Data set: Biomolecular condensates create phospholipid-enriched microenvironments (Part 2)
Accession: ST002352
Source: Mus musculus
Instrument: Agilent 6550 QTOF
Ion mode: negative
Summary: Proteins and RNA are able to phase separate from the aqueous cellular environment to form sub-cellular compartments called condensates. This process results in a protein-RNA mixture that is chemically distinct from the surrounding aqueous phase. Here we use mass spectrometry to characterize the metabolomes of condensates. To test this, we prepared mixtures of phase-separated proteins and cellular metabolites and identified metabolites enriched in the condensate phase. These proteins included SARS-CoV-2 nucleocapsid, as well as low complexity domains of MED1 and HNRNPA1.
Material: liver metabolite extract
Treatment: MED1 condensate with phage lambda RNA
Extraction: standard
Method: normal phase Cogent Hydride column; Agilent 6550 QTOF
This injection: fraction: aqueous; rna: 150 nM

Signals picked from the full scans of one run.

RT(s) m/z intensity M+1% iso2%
951 289.441 3.9e4 - -
974 595.019 3.1e4 - -
978 123.044 3.0e4 - -
979 379.909 2.8e4 - -
996 123.044 2.6e4 - -
1000 288.951 3.1e4 - -
1010 607.132 4.2e4 - -
1011 76.970 2.6e4 - -
1017 391.009 2.6e4 - -
1058 288.951 2.5e4 - -
1068 637.089 4.1e4 - -
1073 123.013 2.4e4 - -
1074 288.951 2.4e4 - -
1092 123.012 2.5e4 - -
1093 288.951 2.6e4 - -
1104 588.854 2.7e4 - -
1113 310.902 2.4e4 - -
1137 257.925 2.5e4 - -
1143 357.029 3.1e4 - -
1145 123.013 3.0e4 - -
1148 174.955 2.4e4 - -
1151 289.445 3.3e4 - -
1156 76.970 3.5e4 - -
1162 173.958 2.6e4 - -
1172 145.540 3.0e4 - -
1177 173.958 2.5e4 - -
1205 173.958 2.6e4 - -
1223 491.045 3.2e4 - -
1290 289.277 4.4e4 - -
1295 145.540 2.2e4 - -
1307 289.286 4.0e4 - -
1314 194.906 3.0e4 - -
1337 289.951 2.0e4 - -
1362 370.869 1.4e4 - -
1365 375.904 2.0e4 - -
1365 449.886 1.4e4 - -
1365 656.837 1.3e4 - -
1367 344.939 1.7e4 - -
1367 662.838 1.4e4 - -
1368 518.852 1.4e4 - -
1368 531.358 1.3e4 - -
1369 552.863 1.6e4 - -
1369 488.876 1.4e4 - -
1369 575.874 1.4e4 - -
1369 696.825 9.3e3 - -
1370 603.868 2.6e4 - -
1370 278.929 2.2e4 - -
1370 649.824 2.0e4 - -
1370 591.852 1.9e4 - -
1370 293.946 1.6e4 - -
1371 168.964 3.0e4 - -
1371 407.940 2.9e4 - -
1371 366.928 2.4e4 - -
1371 311.903 2.2e4 - -
1371 466.870 2.0e4 - -
1371 664.837 2.0e4 - -
1371 339.900 1.7e4 - -
1371 61.017 1.5e4 - -
1371 478.872 1.4e4 - -
1371 663.839 1.3e4 - -
1371 502.373 1.3e4 - -
1371 531.860 1.3e4 - -
1371 606.347 9.9e3 - -
1371 115.921 9.8e3 - -
1371 799.800 8.5e3 - -
1372 312.903 2.2e4 - -
1372 479.872 2.0e4 - -
1372 397.867 1.5e4 - -
1372 569.849 1.4e4 - -
1372 426.902 1.3e4 - -
1372 324.918 1.2e4 - -
1372 441.382 1.2e4 - -
1372 771.806 1.2e4 - -
1372 376.395 1.1e4 - -
1372 595.845 1.0e4 - -
1372 366.391 1.0e4 - -
1372 493.369 9.8e3 - -
1373 601.872 3.8e4 - -
1373 453.892 3.1e4 - -
1373 797.802 2.1e4 - -
1373 546.847 2.0e4 - -
1373 332.914 1.8e4 - -
1373 288.951 1.7e4 - -
1373 479.370 1.7e4 - -
1373 465.873 1.6e4 - -
1373 449.386 1.5e4 - -
1373 605.348 1.4e4 - -
1373 813.811 1.3e4 - -
1373 366.891 1.2e4 - -
1373 674.821 1.1e4 - -
1373 899.779 1.1e4 - -
1373 388.894 1.1e4 - -
1373 552.363 9.8e3 - -
1373 434.391 9.6e3 - -
1373 656.338 9.3e3 - -
1373 658.335 9.0e3 - -
1373 582.849 8.9e3 103 -
1374 378.913 4.2e4 - -
1374 693.828 4.1e4 62 35
1374 666.832 3.9e4 - -
